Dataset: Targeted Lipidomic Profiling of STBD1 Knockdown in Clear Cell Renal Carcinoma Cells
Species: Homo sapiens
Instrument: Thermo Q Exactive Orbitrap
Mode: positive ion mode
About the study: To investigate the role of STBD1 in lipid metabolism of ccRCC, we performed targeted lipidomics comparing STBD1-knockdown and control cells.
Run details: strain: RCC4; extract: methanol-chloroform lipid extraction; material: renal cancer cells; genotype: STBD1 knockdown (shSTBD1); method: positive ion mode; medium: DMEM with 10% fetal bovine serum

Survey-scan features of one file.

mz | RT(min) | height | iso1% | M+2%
902.5763 | 7.51 | 9.6e4 | 48 | -
385.2735 | 7.51 | 8.4e4 | 22 | -
929.5140 | 7.51 | 7.2e4 | 44 | -
908.5350 | 7.51 | 5.5e4 | - | -
850.2517 | 7.51 | 5.0e4 | - | -
809.6846 | 7.51 | 4.4e4 | - | -
857.5888 | 7.51 | 4.2e4 | - | -
836.5437 | 7.51 | 3.6e4 | 47 | -
712.4930 | 7.51 | 2.8e4 | - | -
852.5594 | 7.53 | 3.2e5 | 43 | -
830.5763 | 7.53 | 2.7e5 | 49 | -
847.6044 | 7.53 | 1.7e5 | 53 | 21
874.5414 | 7.53 | 1.7e5 | 50 | -
569.5415 | 7.53 | 6.7e4 | - | -
942.5298 | 7.53 | 4.9e4 | 40 | -
840.5763 | 7.53 | 4.5e4 | - | -
681.3641 | 7.53 | 4.5e4 | 50 | -
868.5215 | 7.53 | 3.5e4 | - | -
823.5488 | 7.53 | 3.2e4 | 48 | -
745.4994 | 7.53 | 3.2e4 | - | -
867.5126 | 7.53 | 2.9e4 | - | -
536.5769 | 7.53 | 2.9e4 | - | -
473.2650 | 7.53 | 2.5e4 | - | -
698.3913 | 7.53 | 2.5e4 | - | -
601.5194 | 7.56 | 1.7e5 | 42 | -
878.5745 | 7.56 | 5.8e4 | 55 | -
563.5042 | 7.56 | 4.4e4 | - | -
905.5137 | 7.56 | 4.2e4 | - | -
768.5530 | 7.56 | 3.4e4 | - | -
923.6476 | 7.56 | 2.9e4 | 137 | -
862.5544 | 7.56 | 2.4e4 | - | -
1227.7578 | 7.56 | 2.4e4 | 80 | -
856.5855 | 7.59 | 1.1e5 | - | -
628.5878 | 7.59 | 9.8e4 | 45 | -
688.4917 | 7.59 | 5.5e4 | - | -
894.9370 | 7.59 | 3.8e4 | - | -
367.3206 | 7.59 | 3.3e4 | - | -
894.2681 | 7.59 | 2.3e4 | - | -
692.5227 | 7.61 | 6.9e5 | 36 | 9
1340.8997 | 7.61 | 1.0e5 | 171 | -
818.5684 | 7.61 | 7.5e4 | 49 | -
782.4925 | 7.61 | 3.2e4 | 59 | -
766.5612 | 7.64 | 5.5e4 | - | -
860.4945 | 7.64 | 4.8e4 | 77 | 76
901.6337 | 7.64 | 4.0e4 | 85 | -
802.5360 | 7.67 | 7.4e5 | 45 | -
313.2735 | 7.67 | 5.9e5 | 23 | -
627.5349 | 7.67 | 4.2e5 | 43 | 10
771.5145 | 7.67 | 1.7e5 | 45 | -
904.5904 | 7.67 | 1.6e5 | 52 | -
909.5468 | 7.67 | 1.4e5 | 50 | -
749.5329 | 7.67 | 1.4e5 | 58 | 19
870.5236 | 7.67 | 1.2e5 | 76 | -
793.4969 | 7.67 | 1.0e5 | - | -
613.5191 | 7.67 | 9.2e4 | 45 | -
931.5286 | 7.67 | 9.0e4 | 36 | -
525.4985 | 7.67 | 8.7e4 | - | -
589.5193 | 7.67 | 8.7e4 | 54 | -
736.5852 | 7.67 | 6.2e4 | - | -
938.5105 | 7.67 | 3.1e4 | - | -
887.5640 | 7.69 | 1.3e5 | 68 | -
818.5100 | 7.69 | 8.7e4 | - | -
496.4211 | 7.69 | 4.4e4 | - | -
883.6037 | 7.69 | 4.2e4 | - | -
759.5648 | 7.69 | 4.0e4 | - | -
849.5488 | 7.69 | 3.9e4 | - | -
719.5704 | 7.69 | 3.7e4 | - | -
724.6322 | 7.69 | 3.4e4 | - | -
662.5120 | 7.69 | 2.9e4 | - | -
999.5174 | 7.69 | 2.6e4 | - | -
726.5315 | 7.72 | 6.6e5 | 57 | -
740.5468 | 7.72 | 4.3e5 | 62 | -
712.5144 | 7.72 | 3.7e5 | 48 | -
703.4540 | 7.72 | 2.6e5 | 49 | -
696.5384 | 7.72 | 2.2e5 | 53 | -
547.3994 | 7.72 | 1.5e5 | - | -
719.4283 | 7.72 | 1.2e5 | 49 | -
270.2142 | 7.72 | 7.1e4 | - | -
764.5231 | 7.72 | 6.1e4 | - | -
823.5811 | 7.72 | 5.4e4 | 56 | -
226.1799 | 7.72 | 4.8e4 | - | -
246.2425 | 7.72 | 4.4e4 | - | -
227.1275 | 7.72 | 4.1e4 | - | -
225.1846 | 7.72 | 2.6e4 | - | -
290.2112 | 7.72 | 2.4e4 | - | -
810.5288 | 7.75 | 1.5e5 | - | -
777.5364 | 7.75 | 1.4e5 | - | -
639.5350 | 7.75 | 1.0e5 | 41 | -
674.5565 | 7.75 | 1.0e5 | - | -
1087.6861 | 7.75 | 9.4e4 | 66 | -
832.5132 | 7.75 | 4.5e4 | - | -
689.4954 | 7.75 | 4.5e4 | - | -
396.4200 | 7.75 | 4.0e4 | - | -
886.5100 | 7.75 | 3.9e4 | - | -
879.6208 | 7.75 | 3.8e4 | 96 | -
243.1226 | 7.75 | 3.2e4 | - | -
571.4614 | 7.75 | 3.0e4 | - | -
584.4736 | 7.75 | 2.8e4 | - | -
251.1640 | 7.75 | 2.7e4 | - | -
414.2697 | 7.75 | 2.4e4 | - | -
341.2685 | 7.75 | 2.4e4 | - | -
584.5614 | 7.78 | 4.2e5 | 40 | -
819.5126 | 7.78 | 2.0e5 | 61 | 30
792.5756 | 7.78 | 2.0e5 | 41 | -
1231.7630 | 7.78 | 1.3e5 | 72 | 31
1226.8081 | 7.78 | 1.0e5 | 89 | -
846.5244 | 7.78 | 8.3e4 | 62 | -
1247.7386 | 7.78 | 8.1e4 | 77 | -
887.5033 | 7.78 | 7.1e4 | - | -
808.5088 | 7.78 | 5.8e4 | - | -
536.5772 | 7.78 | 3.6e4 | - | -
262.1800 | 7.78 | 3.5e4 | - | -
432.2380 | 7.78 | 3.3e4 | - | -
217.1949 | 7.78 | 2.8e4 | - | -
797.5304 | 7.81 | 3.0e5 | 53 | 27
896.5378 | 7.81 | 8.4e4 | - | -
468.3899 | 7.81 | 6.0e4 | - | -
857.6085 | 7.81 | 4.8e4 | 84 | -
831.5604 | 7.81 | 4.1e4 | - | -
614.4094 | 7.81 | 2.7e4 | - | -
538.5929 | 7.81 | 2.4e4 | - | -
1006.6671 | 7.83 | 2.5e5 | 62 | -
520.5089 | 7.83 | 2.5e5 | 40 | -
554.5873 | 7.83 | 1.2e5 | - | -
794.5067 | 7.83 | 8.6e4 | 51 | -
686.5093 | 7.83 | 8.5e4 | - | -
538.5198 | 7.83 | 8.3e4 | - | -
1181.7536 | 7.83 | 8.0e4 | - | -
789.8031 | 7.83 | 7.4e4 | 58 | -
614.4840 | 7.83 | 4.9e4 | - | -
459.2489 | 7.83 | 4.0e4 | - | -
473.2646 | 7.83 | 4.0e4 | - | -
285.2058 | 7.83 | 3.2e4 | - | -
748.5150 | 7.83 | 2.7e4 | - | -
664.5277 | 7.86 | 3.4e5 | 36 | 11
675.5895 | 7.86 | 9.9e4 | - | -
1062.6345 | 7.86 | 8.7e4 | 66 | -
452.3948 | 7.86 | 6.1e4 | - | -
540.4471 | 7.86 | 4.1e4 | - | -
228.1047 | 7.86 | 3.1e4 | - | -
748.5483 | 7.86 | 2.6e4 | - | -
854.5130 | 7.89 | 2.1e5 | 50 | -
843.6816 | 7.89 | 1.9e5 | 59 | -
1506.0974 | 7.89 | 1.9e5 | 69 | 40
693.6009 | 7.89 | 1.8e5 | - | -
346.3330 | 7.89 | 1.8e5 | 18 | -
299.2578 | 7.89 | 1.7e5 | 18 | -
1528.0790 | 7.89 | 1.6e5 | 63 | -
768.5500 | 7.89 | 1.4e5 | 57 | -
1550.0625 | 7.89 | 1.4e5 | 78 | -
829.6659 | 7.89 | 1.2e5 | 44 | -
722.5537 | 7.89 | 1.1e5 | - | -
780.5118 | 7.89 | 1.1e5 | 58 | -
801.6358 | 7.89 | 1.0e5 | - | -
688.5255 | 7.89 | 8.9e4 | - | -
848.4951 | 7.89 | 8.5e4 | - | -
556.4421 | 7.89 | 5.7e4 | - | -
502.3163 | 7.89 | 5.5e4 | - | -
785.5186 | 7.89 | 5.5e4 | - | -
483.4089 | 7.89 | 4.5e4 | - | -
916.4817 | 7.89 | 4.3e4 | - | -
488.3007 | 7.89 | 4.2e4 | - | -
746.5110 | 7.89 | 3.8e4 | - | -
541.5386 | 7.89 | 3.6e4 | - | -
443.4208 | 7.89 | 3.6e4 | - | -
1539.0819 | 7.89 | 3.6e4 | - | -
747.5635 | 7.89 | 3.6e4 | - | -
610.5394 | 7.89 | 3.5e4 | - | -
372.3469 | 7.89 | 3.5e4 | - | -
600.4678 | 7.89 | 3.3e4 | - | -
876.6676 | 7.89 | 2.9e4 | - | -
692.5505 | 7.89 | 2.7e4 | - | -
358.3677 | 7.89 | 2.4e4 | - | -
336.3256 | 7.89 | 2.4e4 | - | -
738.5067 | 7.91 | 6.7e5 | 54 | -
686.5566 | 7.91 | 3.7e5 | 40 | -
668.5458 | 7.91 | 2.1e5 | 43 | -
724.5128 | 7.91 | 1.4e5 | - | -
763.5364 | 7.91 | 1.3e5 | - | -
816.5506 | 7.91 | 9.7e4 | 41 | -
787.6198 | 7.91 | 9.3e4 | 43 | -
777.6118 | 7.91 | 9.3e4 | 42 | -
760.4886 | 7.91 | 9.0e4 | - | -
922.5000 | 7.91 | 8.6e4 | 43 | -
799.5942 | 7.91 | 7.8e4 | - | -
844.4841 | 7.91 | 7.1e4 | 40 | -
460.2693 | 7.91 | 6.5e4 | - | -
734.5686 | 7.91 | 5.1e4 | - | -
283.1748 | 7.91 | 4.7e4 | - | -
713.5571 | 7.91 | 4.2e4 | - | -
821.5267 | 7.91 | 4.2e4 | - | -
281.2472 | 7.91 | 4.1e4 | - | -
776.5214 | 7.91 | 4.0e4 | - | -
384.3346 | 7.91 | 3.8e4 | - | -
309.2056 | 7.91 | 3.7e4 | - | -
284.2945 | 7.91 | 3.5e4 | - | -
791.5395 | 7.91 | 3.4e4 | - | -
229.1433 | 7.91 | 3.3e4 | - | -
527.4349 | 7.91 | 3.3e4 | - | -
516.3321 | 7.91 | 3.2e4 | - | -
227.2001 | 7.91 | 2.7e4 | - | -
385.3494 | 7.91 | 2.6e4 | - | -
266.1729 | 7.91 | 2.5e4 | - | -
651.5347 | 7.94 | 7.3e5 | 47 | -
740.5642 | 7.94 | 5.2e5 | - | -
928.5911 | 7.94 | 3.3e5 | 65 | -
911.5645 | 7.94 | 2.6e5 | 56 | -
933.5467 | 7.94 | 2.6e5 | 65 | 25
412.4148 | 7.94 | 1.4e5 | - | -
526.5196 | 7.94 | 1.4e5 | 48 | -
718.5827 | 7.94 | 1.3e5 | 43 | -
955.5286 | 7.94 | 1.1e5 | - | -
862.5919 | 7.94 | 7.7e4 | - | -
556.5300 | 7.94 | 7.5e4 | - | -
512.4160 | 7.94 | 4.9e4 | - | -
721.4605 | 7.94 | 3.4e4 | - | -
233.1898 | 7.94 | 3.1e4 | - | -
772.5485 | 7.94 | 2.9e4 | - | -
813.5455 | 7.94 | 2.6e4 | - | -
1215.7694 | 7.97 | 3.0e5 | 71 | -
1210.8134 | 7.97 | 2.4e5 | 88 | 35
1237.8257 | 7.97 | 1.1e5 | 93 | 58
840.6133 | 7.97 | 7.9e4 | 56 | -
474.2852 | 7.97 | 4.5e4 | - | -
551.5035 | 7.99 | 1.9e5 | 47 | -
872.5391 | 7.99 | 6.6e4 | 55 | -
623.5039 | 7.99 | 5.4e4 | - | -
834.5227 | 7.99 | 4.9e4 | - | -
833.5172 | 7.99 | 4.7e4 | - | -
909.5469 | 8.02 | 6.0e4 | - | -
636.4966 | 8.07 | 6.4e5 | 46 | -
752.5203 | 8.07 | 3.6e5 | - | -
775.5485 | 8.10 | 4.2e5 | - | -
908.6165 | 8.10 | 4.1e5 | - | -
282.2789 | 8.10 | 2.7e5 | - | -
615.5344 | 8.10 | 2.4e5 | - | -
714.5072 | 8.10 | 2.4e5 | - | -
714.5408 | 8.10 | 2.0e5 | - | -
338.3412 | 8.12 | 5.7e5 | 23 | -
690.5424 | 8.12 | 3.7e5 | 41 | -
755.5550 | 8.12 | 2.8e5 | - | -
439.2128 | 8.15 | 3.1e5 | - | -
352.1077 | 8.15 | 1.7e5 | - | -
279.2316 | 8.15 | 1.7e5 | - | -
384.3464 | 8.15 | 1.6e5 | - | -
651.5337 | 8.17 | 4.2e5 | - | -
716.5607 | 8.17 | 4.1e5 | 61 | -
858.6009 | 8.17 | 3.5e5 | 61 | -
812.5462 | 8.17 | 2.3e5 | - | -
707.4762 | 8.20 | 7.3e5 | - | -
383.3304 | 8.20 | 6.6e5 | 27 | -
676.4774 | 8.20 | 5.6e5 | - | -
1412.0679 | 8.20 | 5.3e5 | - | -
776.5794 | 8.20 | 4.9e5 | - | -
739.7184 | 8.23 | 6.3e5 | - | -
1444.1778 | 8.23 | 5.9e5 | 105 | 42
772.9930 | 8.23 | 5.2e5 | - | -
820.5850 | 8.23 | 4.6e5 | 62 | -
796.5071 | 8.23 | 3.7e5 | - | -
774.0688 | 8.23 | 3.0e5 | - | -
353.3046 | 8.23 | 2.2e5 | - | -
290.2686 | 8.23 | 1.3e5 | - | -
759.6220 | 8.25 | 4.6e5 | - | -
540.5346 | 8.25 | 4.2e5 | - | -
517.5323 | 8.25 | 4.2e5 | - | -
736.5129 | 8.25 | 3.0e5 | - | -
776.6057 | 8.27 | 2.9e5 | - | -
1470.1925 | 8.27 | 2.6e5 | - | -
751.5724 | 8.30 | 3.0e5 | - | -
1460.0661 | 8.30 | 2.6e5 | 81 | -
1492.1747 | 8.30 | 2.0e5 | 107 | -
526.4314 | 8.30 | 1.1e5 | - | -
283.2264 | 8.30 | 9.7e4 | - | -
510.4885 | 8.32 | 5.2e5 | 33 | -
519.1390 | 8.32 | 5.0e5 | 48 | 26
1486.0836 | 8.35 | 6.6e5 | 96 | 57
739.5999 | 8.35 | 5.4e5 | 45 | -
731.5531 | 8.35 | 5.4e5 | - | -
755.0376 | 8.35 | 4.8e5 | - | -
812.4943 | 8.35 | 3.1e5 | 60 | 47
784.5112 | 8.35 | 2.6e5 | - | -
1120.3096 | 8.35 | 2.5e5 | 144 | -
839.5136 | 8.35 | 2.3e5 | - | -
786.5052 | 8.35 | 2.1e5 | - | -
551.5035 | 8.35 | 1.9e5 | - | -
711.5175 | 8.35 | 1.6e5 | - | -
890.5118 | 8.35 | 1.5e5 | - | -
466.5348 | 8.38 | 5.8e5 | - | -
732.6222 | 8.38 | 5.7e5 | 48 | -
678.5431 | 8.38 | 2.3e5 | - | -
1537.0999 | 8.38 | 1.7e5 | - | -
482.4050 | 8.38 | 1.2e5 | - | -
779.5426 | 8.40 | 2.1e5 | - | -
768.0447 | 8.40 | 1.9e5 | - | -
872.5398 | 8.40 | 1.8e5 | - | -
1498.0217 | 8.40 | 1.3e5 | - | -
586.4383 | 8.43 | 5.9e5 | - | -
1490.1165 | 8.43 | 5.9e5 | 82 | -
1541.1335 | 8.43 | 5.1e5 | - | -
736.5655 | 8.43 | 3.5e5 | - | -
707.8529 | 8.43 | 3.1e5 | - | -
884.6161 | 8.43 | 3.1e5 | 70 | -
814.5718 | 8.43 | 2.7e5 | 61 | -
1512.0992 | 8.43 | 2.7e5 | 115 | -
391.2836 | 8.43 | 1.2e5 | - | -
607.3911 | 8.43 | 1.1e5 | - | -
812.5498 | 8.45 | 5.4e5 | 35 | -
1540.1274 | 8.45 | 3.0e5 | - | -
810.5277 | 8.45 | 2.3e5 | - | -
757.5129 | 8.45 | 2.1e5 | - | -
1503.0596 | 8.45 | 1.6e5 | - | -
1522.0917 | 8.45 | 1.3e5 | - | -
846.5410 | 8.48 | 1.7e5 | - | -
731.6024 | 8.48 | 1.4e5 | - | -
689.3268 | 8.48 | 9.1e4 | - | -
558.4859 | 8.50 | 7.1e5 | 40 | -
1531.1390 | 8.50 | 4.6e5 | - | -
664.4914 | 8.50 | 2.2e5 | - | -
663.4540 | 8.50 | 1.1e5 | - | -
886.6224 | 8.53 | 5.5e5 | 59 | -
492.5500 | 8.53 | 2.5e5 | - | -
1566.1435 | 8.53 | 2.1e5 | 94 | -
785.9946 | 8.53 | 2.0e5 | - | -
1492.1221 | 8.53 | 2.0e5 | - | -
758.4980 | 8.55 | 3.3e5 | 63 | -
1463.1508 | 8.55 | 2.7e5 | - | -
795.5604 | 8.55 | 2.3e5 | - | -
355.2835 | 8.55 | 7.4e4 | - | -
1516.1319 | 8.58 | 3.5e5 | 88 | 38
1485.1365 | 8.58 | 2.9e5 | - | -
736.5851 | 8.58 | 2.0e5 | 39 | -
883.6031 | 8.58 | 9.4e4 | - | -
860.6162 | 8.60 | 7.0e5 | - | -
1538.1143 | 8.60 | 3.0e5 | 93 | -
781.0529 | 8.60 | 2.8e5 | - | -
757.5663 | 8.60 | 2.6e5 | - | -
882.5986 | 8.60 | 1.0e5 | - | -
241.1793 | 8.60 | 6.3e4 | - | -
789.5467 | 8.63 | 6.6e5 | - | -
796.5266 | 8.63 | 5.9e5 | 53 | 23
838.5112 | 8.63 | 1.6e5 | 62 | -
549.4868 | 8.63 | 1.6e5 | - | -
698.5123 | 8.63 | 1.5e5 | - | -
438.3788 | 8.63 | 1.3e5 | - | -
1159.3333 | 8.63 | 1.2e5 | 91 | -
712.4893 | 8.63 | 1.2e5 | - | -
816.5886 | 8.65 | 5.0e5 | 65 | -
911.5628 | 8.65 | 4.5e5 | 67 | -
251.2003 | 8.65 | 2.8e5 | - | -
1564.1297 | 8.65 | 2.4e5 | 68 | -
746.5102 | 8.65 | 1.5e5 | 44 | -
653.5506 | 8.65 | 1.0e5 | - | -
283.1898 | 8.65 | 9.7e4 | - | -
352.1077 | 8.65 | 8.0e4 | - | -
837.5457 | 8.65 | 7.6e4 | - | -
1172.3412 | 8.65 | 7.3e4 | 182 | -
255.1950 | 8.65 | 5.5e4 | - | -
820.5845 | 8.68 | 3.5e5 | 48 | -
591.5351 | 8.68 | 3.2e5 | - | -
842.6285 | 8.68 | 2.9e5 | 58 | -
1542.1467 | 8.68 | 2.8e5 | 72 | -
1078.6528 | 8.68 | 2.1e5 | - | -
749.5735 | 8.68 | 1.8e5 | - | -
933.5448 | 8.68 | 1.7e5 | - | -
1185.8507 | 8.68 | 1.5e5 | - | -
842.5693 | 8.68 | 1.2e5 | - | -
733.8262 | 8.68 | 1.1e5 | - | -
704.5548 | 8.68 | 9.0e4 | - | -
267.1949 | 8.68 | 8.9e4 | - | -
789.8023 | 8.68 | 8.5e4 | - | -
734.7797 | 8.68 | 8.3e4 | - | -
618.5545 | 8.68 | 8.2e4 | - | -
298.2456 | 8.68 | 7.5e4 | - | -
570.4573 | 8.68 | 6.1e4 | - | -
874.5544 | 8.71 | 6.1e5 | 55 | -
341.3048 | 8.71 | 5.5e5 | 24 | -
822.5429 | 8.71 | 4.7e5 | 51 | 30
750.5433 | 8.71 | 3.4e5 | - | -
739.5727 | 8.71 | 2.9e5 | 49 | -
794.0616 | 8.71 | 2.4e5 | 62 | -
518.5659 | 8.71 | 2.2e5 | - | -
846.6006 | 8.71 | 1.8e5 | 41 | -
807.0688 | 8.71 | 1.7e5 | - | -
864.6091 | 8.71 | 1.5e5 | - | -
891.5441 | 8.71 | 1.4e5 | - | -
1568.1631 | 8.71 | 1.2e5 | 93 | -
1591.1482 | 8.71 | 1.2e5 | - | -
228.1954 | 8.71 | 4.9e4 | - | -
339.2892 | 8.73 | 4.2e5 | 24 | -
738.5052 | 8.73 | 3.7e5 | - | -
864.5261 | 8.73 | 2.0e5 | - | -
575.5037 | 8.73 | 2.0e5 | 34 | -
865.5299 | 8.73 | 1.9e5 | 65 | -
625.5194 | 8.73 | 1.4e5 | - | -
777.5658 | 8.73 | 1.4e5 | - | -
799.5455 | 8.73 | 1.0e5 | - | -
286.2370 | 8.73 | 7.6e4 | - | -
868.5872 | 8.73 | 7.0e4 | - | -
712.5249 | 8.76 | 5.1e5 | 45 | -
512.5039 | 8.76 | 3.4e5 | - | -
